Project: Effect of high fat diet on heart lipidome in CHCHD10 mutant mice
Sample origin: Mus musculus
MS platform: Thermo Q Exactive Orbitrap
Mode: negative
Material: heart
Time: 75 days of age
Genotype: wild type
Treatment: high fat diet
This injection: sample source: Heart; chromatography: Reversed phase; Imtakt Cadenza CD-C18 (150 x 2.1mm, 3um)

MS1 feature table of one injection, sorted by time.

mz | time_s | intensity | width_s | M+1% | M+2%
758.5132 | 1013 | 3.2e5 | 13 | 66 | -
900.5742 | 1013 | 2.8e5 | 10 | - | -
200.9505 | 1013 | 5.3e4 | 9 | - | -
872.4847 | 1014 | 2.8e5 | 7 | - | -
932.5183 | 1014 | 1.5e5 | 10 | - | -
760.5151 | 1015 | 5.0e5 | 11 | 51 | -
772.5302 | 1015 | 4.0e5 | 11 | - | -
774.5446 | 1015 | 3.9e5 | 13 | - | -
775.5485 | 1016 | 3.3e5 | 11 | - | -
744.5427 | 1016 | 2.8e5 | 10 | - | -
854.5343 | 1016 | 1.6e5 | 8 | - | -
659.5145 | 1016 | 1.5e5 | 11 | - | -
801.9621 | 1016 | 8.4e4 | 5 | - | -
1537.0516 | 1017 | 3.7e5 | 11 | 97 | -
200.6427 | 1017 | 3.0e5 | 10 | - | -
803.1523 | 1017 | 1.4e5 | 9 | - | -
747.5730 | 1019 | 4.6e5 | 15 | 66 | -
794.5327 | 1019 | 4.4e5 | 18 | 40 | -
720.4982 | 1019 | 4.1e5 | 11 | - | -
903.5568 | 1019 | 3.3e5 | 11 | - | -
1574.1064 | 1019 | 2.3e5 | 6 | - | -
200.8939 | 1019 | 8.3e4 | 11 | - | -
200.7682 | 1019 | 7.1e4 | 8 | - | -
1165.9881 | 1020 | 1.9e5 | 52 | - | -
938.5355 | 1020 | 1.2e5 | 15 | - | -
933.5216 | 1020 | 7.3e4 | 16 | - | -
802.6222 | 1021 | 3.2e5 | 10 | - | -
202.6353 | 1021 | 5.4e4 | 8 | - | -
768.5548 | 1022 | 4.7e5 | 10 | 64 | 30
1560.0365 | 1022 | 2.7e5 | 10 | - | -
828.4942 | 1022 | 2.2e5 | 12 | - | -
847.4420 | 1023 | 1.5e5 | 13 | - | -
1466.9697 | 1023 | 1.4e5 | 23 | - | -
233.1545 | 1023 | 1.3e5 | 8 | - | -
939.5416 | 1023 | 1.1e5 | 9 | - | -
748.0563 | 1023 | 8.8e4 | 8 | - | -
1595.1116 | 1024 | 4.0e5 | 11 | - | -
1559.0531 | 1024 | 3.4e5 | 11 | - | -
1511.0321 | 1024 | 1.3e5 | 12 | - | -
955.4510 | 1024 | 1.2e5 | 7 | - | -
767.5427 | 1024 | 1.1e5 | 6 | - | -
818.5473 | 1025 | 4.7e5 | 12 | - | -
929.5364 | 1025 | 3.2e5 | 15 | 59 | -
821.5545 | 1025 | 1.9e5 | 15 | 58 | -
890.5923 | 1025 | 1.6e5 | 6 | 77 | -
958.5328 | 1025 | 1.3e5 | 10 | - | -
888.4482 | 1025 | 1.0e5 | 7 | - | -
207.1468 | 1025 | 1.0e5 | 10 | - | -
878.5546 | 1027 | 2.2e5 | 10 | 63 | 49
928.5697 | 1028 | 1.4e5 | 5 | - | -
895.5512 | 1028 | 1.0e5 | 8 | - | -
877.4769 | 1028 | 9.9e4 | 9 | - | -
1592.0948 | 1028 | 9.1e4 | 5 | - | -
851.5213 | 1028 | 7.5e4 | 7 | - | -
954.5423 | 1029 | 1.8e5 | 12 | 37 | -
964.5517 | 1029 | 1.5e5 | 10 | - | -
913.5486 | 1029 | 1.2e5 | 7 | - | -
882.5275 | 1029 | 8.2e4 | 7 | - | -
1015.5101 | 1029 | 8.1e4 | 6 | - | -
895.5060 | 1029 | 7.9e4 | 9 | - | -
650.9498 | 1029 | 6.9e4 | 10 | - | -
874.5579 | 1029 | 6.5e4 | 7 | - | -
858.5239 | 1030 | 2.7e5 | 13 | 48 | -
878.5179 | 1030 | 1.0e5 | 13 | - | -
883.4936 | 1030 | 9.6e4 | 9 | - | -
326.1878 | 1030 | 8.3e4 | 15 | - | -
741.5503 | 1030 | 7.1e4 | 9 | - | -
873.5513 | 1030 | 6.1e4 | 10 | - | -
840.5766 | 1031 | 4.1e5 | 12 | 50 | 10
231.9315 | 1031 | 3.2e5 | 53 | - | -
873.5014 | 1031 | 1.1e5 | 7 | - | -
924.4983 | 1031 | 1.0e5 | 10 | - | -
926.5112 | 1031 | 5.6e4 | 6 | - | -
207.1388 | 1031 | 5.3e4 | 9 | - | -
299.2592 | 1031 | 4.8e4 | 29 | - | -
766.5717 | 1032 | 1.0e5 | 7 | - | -
865.5217 | 1032 | 7.5e4 | 5 | - | -
936.4531 | 1032 | 6.2e4 | 10 | - | -
1426.8429 | 1032 | 5.6e4 | 7 | - | -
868.5600 | 1032 | 5.3e4 | 5 | - | -
872.4868 | 1032 | 5.0e4 | 8 | - | -
817.5722 | 1034 | 1.8e5 | 8 | - | -
1551.0368 | 1034 | 8.7e4 | 5 | - | -
602.8910 | 1034 | 7.8e4 | 17 | - | -
632.8857 | 1034 | 5.5e4 | 10 | - | -
688.4936 | 1035 | 2.8e5 | 10 | 44 | -
1523.0873 | 1035 | 2.5e5 | 15 | - | -
801.5038 | 1035 | 2.4e5 | 10 | - | -
823.4869 | 1035 | 2.3e5 | 8 | 52 | -
874.4813 | 1035 | 1.9e5 | 8 | 47 | -
1497.0707 | 1035 | 1.8e5 | 6 | - | -
868.4651 | 1035 | 1.7e5 | 9 | 46 | -
822.4748 | 1035 | 1.7e5 | 14 | - | -
899.5661 | 1035 | 1.2e5 | 14 | - | -
689.5574 | 1035 | 1.2e5 | 10 | 53 | -
1487.0326 | 1035 | 1.2e5 | 7 | 92 | -
895.5751 | 1035 | 1.1e5 | 10 | - | -
1500.0022 | 1035 | 1.1e5 | 6 | - | -
972.5555 | 1035 | 8.0e4 | 5 | - | -
808.5511 | 1035 | 7.8e4 | 8 | - | -
796.4675 | 1035 | 7.7e4 | 5 | - | -
1580.1012 | 1035 | 6.6e4 | 6 | - | -
737.9817 | 1035 | 5.5e4 | 5 | - | -
918.5484 | 1035 | 4.8e4 | 9 | - | -
823.5492 | 1036 | 1.9e5 | 8 | - | -
708.4979 | 1036 | 1.5e5 | 9 | 47 | -
723.5183 | 1036 | 1.4e5 | 8 | - | -
946.5799 | 1036 | 1.3e5 | 15 | 62 | -
1443.0902 | 1036 | 9.5e4 | 6 | - | -
1566.1160 | 1036 | 9.1e4 | 6 | - | -
925.4421 | 1036 | 7.7e4 | 6 | - | -
1503.0224 | 1036 | 7.5e4 | 6 | - | -
856.5976 | 1037 | 5.2e5 | 25 | - | -
1546.0846 | 1037 | 4.5e5 | 10 | 110 | -
1526.0255 | 1037 | 1.4e5 | 8 | 83 | -
809.5125 | 1037 | 1.3e5 | 9 | - | -
821.5442 | 1037 | 1.3e5 | 8 | - | -
1522.0827 | 1038 | 2.5e5 | 17 | - | -
1528.0336 | 1038 | 1.9e5 | 10 | 89 | -
1513.0466 | 1038 | 1.8e5 | 8 | 92 | -
734.5374 | 1038 | 1.4e5 | 7 | - | -
806.5336 | 1038 | 1.3e5 | 10 | - | -
1576.0496 | 1038 | 1.2e5 | 8 | 56 | -
930.5844 | 1038 | 1.1e5 | 10 | - | -
753.5415 | 1038 | 9.4e4 | 22 | - | -
1556.1047 | 1039 | 5.2e5 | 12 | 101 | 42
869.5671 | 1039 | 5.1e5 | 14 | - | -
1552.0426 | 1039 | 2.3e5 | 12 | 116 | 102
777.5240 | 1039 | 2.0e5 | 14 | 46 | -
904.6089 | 1039 | 1.7e5 | 13 | 66 | -
1581.1103 | 1039 | 1.7e5 | 10 | 127 | 103
761.5530 | 1039 | 1.4e5 | 10 | - | -
966.5154 | 1039 | 1.1e5 | 9 | 154 | -
773.6074 | 1039 | 1.1e5 | 5 | - | -
1539.0612 | 1040 | 3.5e5 | 7 | 103 | 43
1524.0897 | 1040 | 1.7e5 | 12 | - | -
988.5517 | 1040 | 4.8e4 | 12 | - | -
982.5346 | 1040 | 4.7e4 | 15 | - | -
744.5641 | 1042 | 4.5e5 | 12 | 37 | -
561.5231 | 1042 | 4.2e5 | 10 | 34 | -
958.5186 | 1042 | 3.2e5 | 13 | 98 | -
842.5499 | 1042 | 2.7e5 | 12 | 85 | 70
578.5132 | 1042 | 1.9e5 | 12 | 23 | -
884.5663 | 1042 | 1.4e5 | 9 | - | -
852.5075 | 1042 | 1.2e5 | 6 | - | -
763.9645 | 1042 | 1.2e5 | 12 | - | -
1586.1231 | 1042 | 8.8e4 | 7 | - | -
936.5369 | 1042 | 8.6e4 | 12 | - | -
551.4938 | 1042 | 5.0e4 | 9 | - | -
1517.1292 | 1043 | 5.0e5 | 9 | 92 | 73
827.5202 | 1043 | 3.3e5 | 12 | - | -
776.5215 | 1043 | 2.9e5 | 13 | - | -
894.4822 | 1043 | 2.7e5 | 12 | 53 | -
870.5703 | 1043 | 2.5e5 | 12 | - | -
862.5014 | 1043 | 2.3e5 | 9 | 42 | -
951.4581 | 1043 | 1.7e5 | 9 | 53 | -
914.5775 | 1043 | 1.5e5 | 10 | - | -
850.5028 | 1043 | 1.2e5 | 17 | - | -
765.0839 | 1043 | 1.1e5 | 10 | - | -
1598.1060 | 1043 | 9.6e4 | 10 | 103 | -
799.5528 | 1044 | 3.8e5 | 13 | - | -
793.6086 | 1044 | 2.9e5 | 10 | 53 | -
848.4850 | 1044 | 2.2e5 | 15 | - | -
951.6076 | 1044 | 1.6e5 | 12 | 28 | -
881.6021 | 1044 | 1.4e5 | 13 | - | -
912.4554 | 1044 | 9.7e4 | 14 | - | -
763.9798 | 1044 | 8.9e4 | 8 | - | -
865.5920 | 1045 | 4.4e5 | 14 | - | -
848.5448 | 1045 | 4.0e5 | 13 | - | -
900.4999 | 1045 | 2.1e5 | 17 | 53 | -
734.5117 | 1045 | 9.8e4 | 15 | - | -
554.4791 | 1046 | 3.8e5 | 12 | 33 | -
849.5007 | 1046 | 3.2e5 | 16 | - | -
737.5822 | 1046 | 2.2e5 | 6 | - | -
750.5449 | 1046 | 2.0e5 | 9 | 69 | -
787.5734 | 1046 | 1.7e5 | 14 | - | -
807.5216 | 1046 | 1.6e5 | 13 | - | -
1564.1728 | 1046 | 1.4e5 | 6 | - | -
572.4727 | 1046 | 8.2e4 | 10 | - | -
544.4498 | 1046 | 7.6e4 | 3 | - | -
814.5963 | 1047 | 2.7e5 | 13 | 70 | -
249.9779 | 1047 | 1.2e5 | 9 | - | -
1594.1356 | 1047 | 1.1e5 | 7 | 99 | -
1566.9633 | 1047 | 9.5e4 | 32 | - | -
1527.1424 | 1047 | 6.6e4 | 8 | - | -
800.5361 | 1048 | 3.3e5 | 8 | 42 | -
1576.1263 | 1048 | 1.4e5 | 9 | - | -
898.5711 | 1048 | 1.1e5 | 7 | - | -
760.5516 | 1048 | 9.9e4 | 8 | - | -
1585.1152 | 1048 | 7.8e4 | 9 | - | -
1233.7841 | 1048 | 7.8e4 | 6 | - | -
933.5797 | 1048 | 6.4e4 | 5 | - | -
955.5535 | 1050 | 3.8e5 | 12 | 55 | 21
953.5025 | 1050 | 1.7e5 | 10 | 118 | -
842.5237 | 1050 | 1.2e5 | 7 | - | -
910.5803 | 1050 | 1.1e5 | 12 | - | -
864.5719 | 1050 | 8.0e4 | 7 | - | -
571.4691 | 1051 | 2.6e5 | 16 | - | -
895.5423 | 1051 | 1.1e5 | 8 | - | -
923.5825 | 1051 | 1.1e5 | 12 | - | -
